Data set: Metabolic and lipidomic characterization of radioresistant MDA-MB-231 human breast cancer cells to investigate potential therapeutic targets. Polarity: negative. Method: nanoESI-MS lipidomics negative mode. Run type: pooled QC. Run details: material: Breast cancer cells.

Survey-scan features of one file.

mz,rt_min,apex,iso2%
612.9,0.85,4.3e3,-
861.5,0.85,3.4e3,-
1040.5,0.85,3.1e3,-
579.1,0.85,2.9e3,-
832.0,0.85,2.5e3,-
604.9,0.85,2.2e3,-
785.1,0.85,4.7e3,-
576.2,0.85,3.7e3,-
614.0,0.85,3.7e3,-
579.4,0.85,2.8e3,-
607.4,0.85,3.6e3,-
533.1,0.85,3.4e3,-
805.6,0.85,3.1e3,-
750.5,0.85,2.7e3,-
1057.6,0.85,2.5e3,-
511.7,0.85,2.2e3,-
612.3,0.85,4.0e3,-
861.7,0.85,3.3e3,-
774.5,0.85,3.1e3,-
549.0,0.85,2.6e3,-
1060.0,0.85,2.2e3,-
576.0,0.86,4.2e3,-
534.0,0.86,3.2e3,-
805.3,0.86,3.1e3,-
634.2,0.86,2.9e3,-
761.4,0.86,5.7e3,-
758.2,0.86,4.5e3,-
1066.7,0.86,3.9e3,-
559.9,0.86,3.9e3,-
784.0,0.86,3.8e3,-
864.7,0.86,3.5e3,-
590.0,0.86,3.4e3,-
617.0,0.86,3.2e3,-
600.4,0.86,3.0e3,-
1063.7,0.86,2.9e3,-
721.6,0.86,2.8e3,-
512.1,0.86,2.8e3,-
622.1,0.86,2.4e3,-
613.0,0.86,4.3e3,-
577.6,0.86,3.9e3,-
807.3,0.86,5.9e3,-
608.1,0.86,5.4e3,-
632.7,0.86,3.0e3,-
722.6,0.86,2.5e3,-
575.5,0.86,2.5e3,-
1038.4,0.87,2.6e3,-
792.4,0.87,2.4e3,-
1012.6,0.87,2.3e3,-
1060.3,0.87,2.2e3,-
592.1,0.87,5.0e3,-
600.2,0.87,3.0e3,-
816.4,0.87,2.9e3,-
888.8,0.87,2.8e3,-
624.1,0.87,2.6e3,-
835.5,0.87,5.3e3,-
748.6,0.87,5.2e3,-
534.3,0.87,4.5e3,-
587.9,0.87,4.2e3,-
762.2,0.87,3.3e3,-
591.1,0.87,3.1e3,-
810.5,0.87,3.1e3,-
831.6,0.87,3.0e3,-
617.3,0.87,3.0e3,-
883.4,0.87,2.4e3,-
539.2,0.87,5.2e3,-
818.4,0.87,4.5e3,-
759.5,0.87,3.6e3,-
539.6,0.87,3.2e3,-
633.0,0.87,3.1e3,-
1062.8,0.87,2.7e3,-
639.1,0.87,2.5e3,-
549.6,0.87,2.4e3,-
636.2,0.87,2.2e3,-
764.3,0.87,2.2e3,-
774.5,0.87,3.0e3,-
1065.4,0.87,2.8e3,-
623.3,0.87,2.7e3,-
844.4,0.87,2.7e3,-
889.6,0.87,2.7e3,-
615.8,0.88,5.0e3,-
808.8,0.88,4.2e3,-
616.9,0.88,3.6e3,-
508.4,0.88,2.6e3,-
834.9,0.88,2.5e3,-
630.3,0.88,2.5e3,-
1062.2,0.88,2.4e3,-
568.3,0.88,5.9e3,-
612.0,0.88,5.1e3,-
863.6,0.88,4.8e3,-
790.3,0.88,4.8e3,-
558.5,0.88,4.1e3,-
776.7,0.88,3.2e3,-
556.4,0.88,2.8e3,-
551.5,0.88,2.4e3,-
611.0,0.88,5.7e3,-
594.9,0.88,4.5e3,-
559.6,0.88,4.1e3,-
582.0,0.88,4.0e3,-
719.5,0.88,3.2e3,-
642.0,0.88,3.0e3,-
